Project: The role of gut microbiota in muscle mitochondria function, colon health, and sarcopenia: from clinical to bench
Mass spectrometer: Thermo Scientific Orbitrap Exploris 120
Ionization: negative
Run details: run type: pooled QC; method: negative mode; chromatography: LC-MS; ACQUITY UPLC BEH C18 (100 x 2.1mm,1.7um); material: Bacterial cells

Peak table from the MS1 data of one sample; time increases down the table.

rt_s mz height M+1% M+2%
240 296.0 1.5e5 - -
240 406.7 7.9e4 - -
240 785.4 7.6e4 - -
240 190.0 2.5e6 - -
240 332.1 2.2e6 14 -
240 290.1 1.5e6 - -
240 193.0 9.9e5 - -
240 301.1 3.5e5 - -
240 262.1 3.4e5 - -
240 494.2 2.8e5 - -
240 336.6 2.5e5 - -
240 243.6 2.4e5 - -
240 210.1 2.2e5 - -
240 299.1 1.8e5 - -
240 510.6 1.2e5 - -
240 110.0 1.2e5 - -
240 605.2 1.1e5 - -
240 682.3 8.3e4 - -
240 379.1 8.2e4 - -
240 162.0 7.7e4 - -
241 704.3 1.4e6 44 10
241 351.7 1.0e6 - -
241 766.3 9.2e5 40 -
241 766.8 7.9e5 13 -
241 270.1 5.1e5 - -
241 542.8 5.0e5 23 -
241 418.2 4.9e5 - -
241 327.2 4.6e5 17 -
241 272.1 3.9e5 - -
241 886.9 3.7e5 39 -
241 616.3 3.6e5 38 -
241 352.2 3.6e5 - -
241 663.2 3.4e5 - -
241 674.3 3.0e5 - -
241 211.0 2.7e5 - -
241 755.4 2.5e5 44 -
241 645.3 2.5e5 - -
241 519.2 2.5e5 - -
241 269.1 2.4e5 - -
241 395.2 2.1e5 - -
241 543.3 1.7e5 - -
241 673.3 1.6e5 - -
241 91.0 1.3e5 - -
241 328.6 1.1e5 - -
241 356.1 9.2e4 - -
241 380.1 8.9e4 - -
241 745.3 8.1e4 - -
241 386.7 7.6e4 - -
241 92.0 7.2e4 - -
242 274.1 2.4e6 10 -
242 308.1 2.3e6 13 -
242 426.7 1.1e6 - -
242 854.4 7.4e5 31 14
242 613.3 6.7e5 35 -
242 258.0 4.6e5 - -
242 427.2 4.5e5 - -
242 529.2 4.0e5 - -
242 887.4 3.7e5 - -
242 610.2 3.1e5 - -
242 394.2 3.0e5 - -
242 517.2 2.3e5 - -
242 789.4 2.2e5 - -
242 667.3 2.0e5 - -
242 448.7 1.9e5 43 -
242 265.1 1.8e5 - -
242 394.7 1.7e5 - -
242 440.1 1.6e5 - -
242 667.8 1.4e5 - -
242 607.8 1.1e5 - -
242 898.4 1.1e5 - -
242 661.3 8.5e4 - -
242 554.3 7.9e4 - -
242 387.2 2.4e6 - -
242 260.1 1.8e6 10 -
242 244.1 1.6e6 - -
242 557.2 7.3e5 - -
242 202.0 7.1e5 - -
242 713.8 4.7e5 33 -
242 649.8 4.3e5 - -
242 714.3 4.1e5 41 -
242 391.1 4.1e5 - -
242 427.1 3.3e5 - -
242 626.3 3.1e5 - -
242 471.2 2.9e5 44 -
242 158.1 2.9e5 - -
242 609.3 2.5e5 - -
242 412.2 2.5e5 - -
242 721.8 2.2e5 - -
242 606.3 2.0e5 - -
242 356.1 2.0e5 - -
242 339.0 1.9e5 35 -
242 729.9 1.1e5 - -
242 350.1 8.4e4 - -
242 710.8 7.9e4 - -
243 374.2 2.4e6 17 -
243 388.2 2.1e6 16 -
243 315.1 7.8e5 - -
243 580.8 7.0e5 - -
243 602.2 5.4e5 22 -
243 357.1 4.4e5 - -
